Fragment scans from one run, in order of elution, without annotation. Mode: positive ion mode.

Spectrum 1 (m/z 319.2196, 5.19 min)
strong (>30%): 301.2134
medium (5-30%): 205.0019 259.1718 299.2026 302.2183 303.2268 317.1711 317.2056 317.2889
weak (<5%): 305.1846

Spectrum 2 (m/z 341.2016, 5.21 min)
strong (>30%): 341.2053
medium (5-30%): 178.0871 182.7978 183.0330 225.9135 245.1125 308.1753 323.1908 339.1882 339.2427

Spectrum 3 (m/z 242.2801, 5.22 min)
strong (>30%): 242.2819
medium (5-30%): 108.9929 117.9250 162.9747 163.9745 165.0646 201.2463 213.0064 221.0843 227.1177

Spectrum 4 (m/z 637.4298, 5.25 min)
strong (>30%): 341.2060
medium (5-30%): 319.2240 323.1994 334.2273 335.1412 336.1878 342.2133 343.2164 359.2243 529.2472

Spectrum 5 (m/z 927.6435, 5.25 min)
strong (>30%): 317.1767 335.1900 353.1974 631.4225 632.4269
medium (5-30%): 313.1755 318.1828 336.1892 341.2090 614.4222

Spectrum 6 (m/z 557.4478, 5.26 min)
strong (>30%): 557.4557
medium (5-30%): 175.1510 201.1644 279.2300 313.2743 314.2742 331.2816 521.4312 522.4347 539.4413

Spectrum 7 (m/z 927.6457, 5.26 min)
strong (>30%): 317.1779 335.1894 341.2028 353.1976 631.4260 632.4279
medium (5-30%): 336.1951 371.2037 613.4086 633.4189

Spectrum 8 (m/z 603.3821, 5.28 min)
strong (>30%): 309.2034 319.2207 601.2639
medium (5-30%): 224.1400 301.2123 320.2249 375.1803 443.1023 537.7146 556.3246

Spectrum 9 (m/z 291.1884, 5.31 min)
strong (>30%): 291.1906
medium (5-30%): 151.1094 174.9774 195.1339 219.0620 239.0680 259.2105 275.2018 277.2133 289.2082

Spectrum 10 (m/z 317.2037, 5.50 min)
strong (>30%): 229.0795 301.2122 315.2270
medium (5-30%): 171.8793 225.1275 239.0833 258.7588 278.1474 302.2142 315.1943

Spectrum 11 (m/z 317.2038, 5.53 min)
strong (>30%): 317.2083
medium (5-30%): 315.2285
weak (<5%): 173.1278 198.1580 256.2291 279.2086 301.2151 302.2122 303.0605 315.1933

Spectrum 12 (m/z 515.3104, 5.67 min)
strong (>30%): 95.0861 106.0355 109.1071 342.8726 352.1667 419.6690 457.2860 485.5664 505.2746 512.8051

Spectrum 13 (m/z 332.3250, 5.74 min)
strong (>30%): 86.9832 163.0911 207.0985 239.2408 273.1620 289.1787 295.1826 299.1540 313.2742 314.2725

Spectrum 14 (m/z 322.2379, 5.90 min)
strong (>30%): 131.0011 207.0949 266.1409 275.1526 322.2420
medium (5-30%): 157.1179 162.1546 234.9312 303.0291 303.2251

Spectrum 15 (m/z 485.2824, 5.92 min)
strong (>30%): 485.2885
medium (5-30%): 199.1339 238.1021 352.1891 424.1681 426.2468 429.2435 446.6530 463.1912 482.7889

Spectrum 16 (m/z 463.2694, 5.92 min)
strong (>30%): 463.2734
medium (5-30%): 117.0877 140.0641 322.1768 335.1369 382.1981 435.9995 440.2196 460.2830 460.3342

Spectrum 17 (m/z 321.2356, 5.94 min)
strong (>30%): 321.2398
medium (5-30%): 303.2284 319.2183
weak (<5%): 193.0830 237.1154 255.1231 266.1463 301.6692 319.1776 319.3293

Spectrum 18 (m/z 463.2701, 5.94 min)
strong (>30%): 184.9568 191.9980 196.1180 199.0921 243.1502 313.1989 335.1702 407.2055 460.2581 460.7877

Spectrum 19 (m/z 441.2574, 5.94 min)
strong (>30%): 441.2623
medium (5-30%): 155.0987 238.1485 255.0740 287.1698 313.1777 367.1933 430.2715 438.2671 438.7807

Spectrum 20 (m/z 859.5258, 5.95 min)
strong (>30%): 217.1277 301.0646 333.1945 507.1428 552.2526 582.2706 610.9214 641.9940 731.7055 836.5358

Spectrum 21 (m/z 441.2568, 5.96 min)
strong (>30%): 121.0646 133.0825 145.0811 239.2466 348.6581 361.0753 412.9818 430.2680 438.7519 439.2359

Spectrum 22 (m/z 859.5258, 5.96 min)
strong (>30%): 859.5358
medium (5-30%): 107.9649 186.9764 226.9440 233.0896 283.9683 459.2216 515.3539 715.9584 844.7312

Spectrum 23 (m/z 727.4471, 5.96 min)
strong (>30%): 165.0904 423.1063 568.8493 579.9587 582.2858 606.3803 655.8665 674.8460 688.0374 692.3616

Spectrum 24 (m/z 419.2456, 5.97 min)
strong (>30%): 419.2498
medium (5-30%): 152.0577 155.1014 279.1425 319.1889 321.2359 333.1652 369.2141 397.1836 417.2762

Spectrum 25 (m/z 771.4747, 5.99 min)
strong (>30%): 146.9907 229.1137 263.1635 351.1783 363.9019 525.8094 680.9654 688.7418 712.4420 769.3972

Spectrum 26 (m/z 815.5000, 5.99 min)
strong (>30%): 187.1096 187.1505 369.2023 376.2378 465.8044 515.3233 537.2994 545.3429 700.6182 724.3701

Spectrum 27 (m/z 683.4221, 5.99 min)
strong (>30%): 683.4308
medium (5-30%): 133.0617 184.1026 319.1992 391.1966 525.5995 585.2571 648.3083 657.3909 681.3679

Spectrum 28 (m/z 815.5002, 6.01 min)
strong (>30%): 815.5110
weak (<5%): 133.9769 247.1295 276.1110 361.7066 509.1929 696.9924 722.0839 764.4854 781.9850

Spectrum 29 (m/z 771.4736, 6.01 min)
strong (>30%): 165.1208 243.1098 261.0784 295.1367 301.1439 523.2927 585.2614 612.1615 638.9262 767.5225

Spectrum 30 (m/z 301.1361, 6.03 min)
strong (>30%): 135.1175 146.1064 175.1616 225.0318 226.9167 245.0820 279.1544 288.1589 288.9128 299.1969

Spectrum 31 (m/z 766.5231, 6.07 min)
strong (>30%): 133.0888 161.1301 190.0972 243.1163 296.8801 327.2164 538.8000 591.8773 646.7335 766.5297

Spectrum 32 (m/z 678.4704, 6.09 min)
strong (>30%): 282.2940 538.3712 661.4561 678.4770
medium (5-30%): 226.9501 255.0713 461.4596 555.1433 597.3212 623.2234

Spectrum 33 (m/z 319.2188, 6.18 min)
strong (>30%): 317.2069
medium (5-30%): 107.0876 124.9872 131.0809 151.0921 238.0041 257.0996 294.1905 305.1499 312.2837

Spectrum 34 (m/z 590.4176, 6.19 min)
strong (>30%): 133.0870 161.1021 303.1367 433.1497 500.6021 558.8341 573.4029 590.4221
medium (5-30%): 509.7097 585.0257

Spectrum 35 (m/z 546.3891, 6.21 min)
strong (>30%): 171.0737 303.1401 343.2159 362.0019 403.2333 444.1752 529.3653 530.3749 531.3837 546.3972

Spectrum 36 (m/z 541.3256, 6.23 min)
strong (>30%): 142.9482 239.9643 241.9577 246.0953 331.0367 368.1477 440.2248 442.5037 464.2166 498.4918

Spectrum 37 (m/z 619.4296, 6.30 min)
strong (>30%): 619.4382
medium (5-30%): 133.0862 177.1080 189.1023 231.1214 291.2358 301.1371 317.2449 508.9731 617.4269

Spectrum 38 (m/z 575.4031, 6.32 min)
strong (>30%): 133.0615 149.1046 291.2719 331.1881 351.9578 451.3513 507.1960 508.3487 535.1509 571.8997

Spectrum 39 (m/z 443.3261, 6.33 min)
strong (>30%): 188.0989 226.9495 229.0787 291.2345 295.0135 315.1797 339.1826 368.9074 441.2756 441.7721

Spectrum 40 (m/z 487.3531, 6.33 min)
strong (>30%): 487.3595
medium (5-30%): 97.0428 138.9734 218.9585 359.1996 378.4410 424.1919 441.3104 485.3549 485.8255

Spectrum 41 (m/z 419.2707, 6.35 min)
strong (>30%): 419.2757
medium (5-30%): 319.2222
weak (<5%): 111.0827 270.0527 293.1409 335.1893 337.2271 338.2434 357.7844 359.0353

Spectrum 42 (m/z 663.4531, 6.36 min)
strong (>30%): 211.0598 229.0733 247.0837 335.1905 353.1973 363.2495 383.1738
medium (5-30%): 155.1061 275.1296 363.1591

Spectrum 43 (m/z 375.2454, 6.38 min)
strong (>30%): 375.2503
medium (5-30%): 151.1461 249.1132 257.0233 335.1924 353.1967 371.2146 372.9522
weak (<5%): 189.1298 354.2137

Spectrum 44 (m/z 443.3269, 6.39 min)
strong (>30%): 211.0667 229.0721 243.0884 284.1796 353.2032 354.2081 354.2399 381.4174 409.7643 441.3302

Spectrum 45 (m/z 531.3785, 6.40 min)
strong (>30%): 531.3856
weak (<5%): 153.9928 189.1763 235.1201 247.2143 291.2147 302.1432 311.2578 496.5983 529.3227

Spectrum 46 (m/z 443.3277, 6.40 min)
strong (>30%): 443.3336
medium (5-30%): 371.2014 441.7687
weak (<5%): 199.0389 203.9120 209.1607 248.0756 316.3666 441.2615 441.3046

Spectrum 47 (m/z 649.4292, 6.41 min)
strong (>30%): 207.1022 335.1908 337.2288 353.1995 354.2048 355.1656 507.4345 554.9832 629.0895 631.4061

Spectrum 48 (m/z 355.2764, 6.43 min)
strong (>30%): 355.2807
medium (5-30%): 168.9718 185.0544 226.0093 229.1289 263.1636 297.1956 298.2087 335.1901 353.2055

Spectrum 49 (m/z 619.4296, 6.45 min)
strong (>30%): 619.4351
weak (<5%): 109.0616 246.9922 248.2105 320.2313 394.1350 413.9691 554.7957 589.3041 615.5007

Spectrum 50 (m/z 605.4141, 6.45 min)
strong (>30%): 605.4217
medium (5-30%): 176.1219 223.9942 237.0841 253.1452 285.1029 328.6582 341.2207 344.2310 412.0963

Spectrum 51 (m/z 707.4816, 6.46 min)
strong (>30%): 707.4914
medium (5-30%): 239.1788 281.1779 357.8677 404.2273 477.3661 565.1856 572.4006 602.4069 626.3470

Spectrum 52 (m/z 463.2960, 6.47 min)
strong (>30%): 142.0668 146.8582 181.1924 199.1000 337.1588 393.2665 396.9577 398.8181 429.8059 457.4748

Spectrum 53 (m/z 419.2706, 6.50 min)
strong (>30%): 239.1463 293.1422 315.2809 319.2179 353.1988 364.2364 407.8248 416.1467 416.7762 417.2549

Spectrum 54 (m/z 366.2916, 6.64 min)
strong (>30%): 224.0832 269.0559 269.6995 278.1419 314.9375 327.2333 327.9616 344.1418 348.2041 364.2566

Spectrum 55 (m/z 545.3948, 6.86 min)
strong (>30%): 545.3997
medium (5-30%): 158.9621 221.0518 221.1144 305.2092 349.1765 387.0781 429.9746 440.8638 543.2418

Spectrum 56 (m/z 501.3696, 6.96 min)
strong (>30%): 501.3763
medium (5-30%): 138.0577 302.1674 322.8781 361.2415 392.8163 406.2625 441.2442 473.7592 499.3536

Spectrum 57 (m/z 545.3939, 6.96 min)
strong (>30%): 543.3448 545.4017
medium (5-30%): 244.2907 289.2243 331.1887 341.0221 421.1104 432.1647 480.8468 543.7156

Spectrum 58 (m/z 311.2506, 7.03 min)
strong (>30%): 311.2547
medium (5-30%): 111.1207 163.0153 167.1348 197.0252 283.2979 309.1318 309.2791
weak (<5%): 197.1588 254.2834

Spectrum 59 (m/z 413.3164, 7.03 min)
strong (>30%): 413.3214
medium (5-30%): 153.0854 231.1126 286.3074 337.2910 365.2475 371.1978 396.3154
weak (<5%): 173.1446 383.2426

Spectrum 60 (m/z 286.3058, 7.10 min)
strong (>30%): 169.0603 220.9369 284.2944 284.3316
medium (5-30%): 52.0097 103.0748 105.0706 171.1235 200.1582 283.9717

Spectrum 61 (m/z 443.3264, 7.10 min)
strong (>30%): 133.1032 161.1352 162.9188 191.9542 253.0694 299.2065 312.8895 338.1799 353.1620 364.0807

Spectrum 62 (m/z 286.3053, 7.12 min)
strong (>30%): 113.1272 220.9347 234.1242 276.8895 284.3315
medium (5-30%): 204.1001 218.1324 260.9217 261.9281 275.9035

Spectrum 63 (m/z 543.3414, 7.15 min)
strong (>30%): 185.0978 187.0090 279.1292 308.2734 417.1623 465.1391 473.3263 500.4469 540.4462 541.8027

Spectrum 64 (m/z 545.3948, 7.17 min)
strong (>30%): 543.3472 545.4004
medium (5-30%): 120.9636 127.1436 141.0577 232.0299 305.1567 448.2869 480.4928 508.5060

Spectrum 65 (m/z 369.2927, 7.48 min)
strong (>30%): 369.2976
medium (5-30%): 131.8385 141.9645 181.1010 219.0146 334.9005 350.6599 353.2250 365.1291 366.7968

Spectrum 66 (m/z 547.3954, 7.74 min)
strong (>30%): 293.1779 311.1884 329.2002
medium (5-30%): 185.0705 294.1800 312.1904 331.2029 545.3680 545.4018 547.4006

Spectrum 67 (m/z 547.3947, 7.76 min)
strong (>30%): 293.1779 311.1865
medium (5-30%): 181.1142 294.1838 295.1831 297.1676 312.1906 329.2006 383.7328 545.3601

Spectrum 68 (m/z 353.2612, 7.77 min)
strong (>30%): 353.2659
medium (5-30%): 170.9957 293.1797 303.1888 309.1591 311.1513 311.1811 329.2102 338.3452 351.2492

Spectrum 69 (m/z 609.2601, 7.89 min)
strong (>30%): 205.1504 333.2349 400.7256 476.2222 515.2513 550.2441 559.2322 562.5533 606.3990 606.4538

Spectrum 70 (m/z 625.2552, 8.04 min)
strong (>30%): 220.9334 451.2077 452.2216 493.2218 493.2571 529.1370 538.2514 539.2634 565.2414 568.2506

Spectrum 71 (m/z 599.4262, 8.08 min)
strong (>30%): 319.1933 337.2048
medium (5-30%): 185.1384 320.1953 321.1983 325.2572 338.2100 390.1857 423.3420 481.3873

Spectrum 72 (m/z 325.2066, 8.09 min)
strong (>30%): 325.2110
weak (<5%): 126.1425 175.1510 179.1377 282.2533 284.0585 299.1870 301.1959 314.3800 323.1804

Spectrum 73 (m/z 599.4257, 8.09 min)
strong (>30%): 319.1944 337.2048
medium (5-30%): 185.0841 190.0861 306.1556 320.1959 338.2133 481.3853 561.4109 599.4298

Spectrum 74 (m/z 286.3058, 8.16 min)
strong (>30%): 286.3099
medium (5-30%): 111.0850 215.8862 220.9344 243.2352 252.1645 273.1561 284.2924
weak (<5%): 198.9547 284.0587

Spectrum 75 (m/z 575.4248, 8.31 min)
strong (>30%): 307.1946 325.2056 343.2134
medium (5-30%): 144.0544 273.1263 308.1996 326.2046 416.0854 573.2911 573.3531

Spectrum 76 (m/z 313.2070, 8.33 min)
strong (>30%): 313.2114
medium (5-30%): 125.0983 144.1452 146.0993 149.1340 195.1706 226.9558 251.2377 286.7081 301.6832

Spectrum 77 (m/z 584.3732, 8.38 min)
strong (>30%): 584.3813
medium (5-30%): 133.0823 210.1143 309.6934 415.2330 449.1817 581.3761 581.8923 582.2944 582.3966

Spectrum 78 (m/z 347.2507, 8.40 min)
strong (>30%): 347.2549
medium (5-30%): 152.9819 163.1500 270.0989 272.2621 307.1908 308.3049 325.2025 328.7088 343.2222

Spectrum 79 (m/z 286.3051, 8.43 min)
strong (>30%): 284.2934
medium (5-30%): 73.8834 133.1038 175.1485 220.9297 224.9095 242.0901 254.9184 272.1142 284.3331

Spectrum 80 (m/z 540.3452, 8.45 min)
strong (>30%): 144.0759 149.1049 226.9498 303.0676 382.2456 509.9977 527.8013 537.3264 537.8163 537.8813

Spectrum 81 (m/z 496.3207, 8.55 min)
strong (>30%): 494.5654 496.3279
medium (5-30%): 133.0961 385.1848 425.7297 446.6998 484.7604 485.8449 494.2951 494.5016

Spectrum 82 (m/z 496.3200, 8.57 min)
strong (>30%): 494.5631 496.3258
medium (5-30%): 113.1374 226.9516 292.9110 295.2153 313.1951 425.8281 481.8156 494.3691

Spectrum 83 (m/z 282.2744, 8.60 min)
strong (>30%): 282.2784
weak (<5%): 111.9782 123.1184 142.1205 216.9430 227.1236 242.8400 245.0751 255.1534 280.2651

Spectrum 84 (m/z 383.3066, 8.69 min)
strong (>30%): 295.1929 296.2006 313.2034 314.2102 315.7686 331.2162
medium (5-30%): 231.1156 319.2442 360.2430 381.2375

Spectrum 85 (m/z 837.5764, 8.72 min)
strong (>30%): 249.1080 437.1918 454.1641 463.2050 603.4134 618.5508 641.1927 661.3722 687.9220 732.3036

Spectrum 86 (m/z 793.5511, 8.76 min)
strong (>30%): 301.2169 313.0936 353.2592 405.6572 437.1859 457.0064 670.9067 729.3395 745.3582 790.5027

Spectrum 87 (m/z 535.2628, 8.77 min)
strong (>30%): 535.2701
medium (5-30%): 215.0624 245.0785 364.7266 419.1933 433.2042 447.2210 461.2241 507.2727 533.2514

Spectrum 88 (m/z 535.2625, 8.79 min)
strong (>30%): 433.2052 433.2385 435.2527 436.2556 447.2235 448.2199 506.2281 507.2748 508.2771 533.2640

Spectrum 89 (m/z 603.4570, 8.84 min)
strong (>30%): 321.2090 339.2197 357.2293 603.4561
medium (5-30%): 293.2050 321.2579 322.2137 340.2243 600.4760 601.3994

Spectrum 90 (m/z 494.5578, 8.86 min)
strong (>30%): 494.5631
medium (5-30%): 216.8255 229.0923 242.2803 251.1284 293.1363 305.0349 329.0798 357.2403 418.3736

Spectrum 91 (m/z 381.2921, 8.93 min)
strong (>30%): 381.2978
medium (5-30%): 207.0675 225.0975 322.2131 336.7755 339.1802 340.8713 341.1791 357.1987 360.7876

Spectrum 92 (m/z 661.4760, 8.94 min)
strong (>30%): 240.9116 301.2059 301.9010 305.1719 495.1532 524.8422 525.1727 531.7407 630.4428 654.1747

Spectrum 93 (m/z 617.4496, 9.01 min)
strong (>30%): 617.4542
medium (5-30%): 259.1266 266.1289 299.2057 333.0670 339.1926 349.1182 602.5928 603.5700 604.6107

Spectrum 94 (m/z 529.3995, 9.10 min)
strong (>30%): 149.1025 162.1397 201.0799 226.9530 322.6995 364.1832 471.7385 506.2286 515.9890 519.0679

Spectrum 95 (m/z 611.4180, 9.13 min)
strong (>30%): 611.4257
medium (5-30%): 163.1524 226.9515 313.3083 440.6674 516.4047 558.8063 574.5435 592.5706 609.3514

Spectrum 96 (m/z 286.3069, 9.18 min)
strong (>30%): 286.3098
medium (5-30%): 205.1901 207.1333 220.9358 260.7121 284.2950
weak (<5%): 178.1668 200.0932 200.1326 240.2479

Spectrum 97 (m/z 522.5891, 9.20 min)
strong (>30%): 522.5963
weak (<5%): 214.0825 270.3260 277.0742 405.7368 406.8922 458.1808 475.5323 493.8252 520.8053

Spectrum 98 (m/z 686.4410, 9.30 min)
strong (>30%): 686.4487
medium (5-30%): 177.1137 226.9478 367.1935 619.5808 621.3458 672.7634 683.3774 683.6359 683.9683

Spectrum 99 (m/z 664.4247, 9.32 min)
strong (>30%): 166.0427 315.1919 401.2947 430.9092 528.2852 661.3683 661.4804 661.5504 661.9598 662.4670

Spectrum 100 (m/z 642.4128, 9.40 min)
strong (>30%): 642.4192
medium (5-30%): 60.0294 252.8697 294.8568 298.1537 304.9103 342.6965 572.7053 606.4485 640.6154

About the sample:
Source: Cyanobacteria
MS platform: maXis
Preparation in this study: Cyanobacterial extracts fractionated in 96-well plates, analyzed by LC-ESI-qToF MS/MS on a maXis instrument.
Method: LC-ESI-qToF MS/MS, maXis
Study: Cyanobacteria
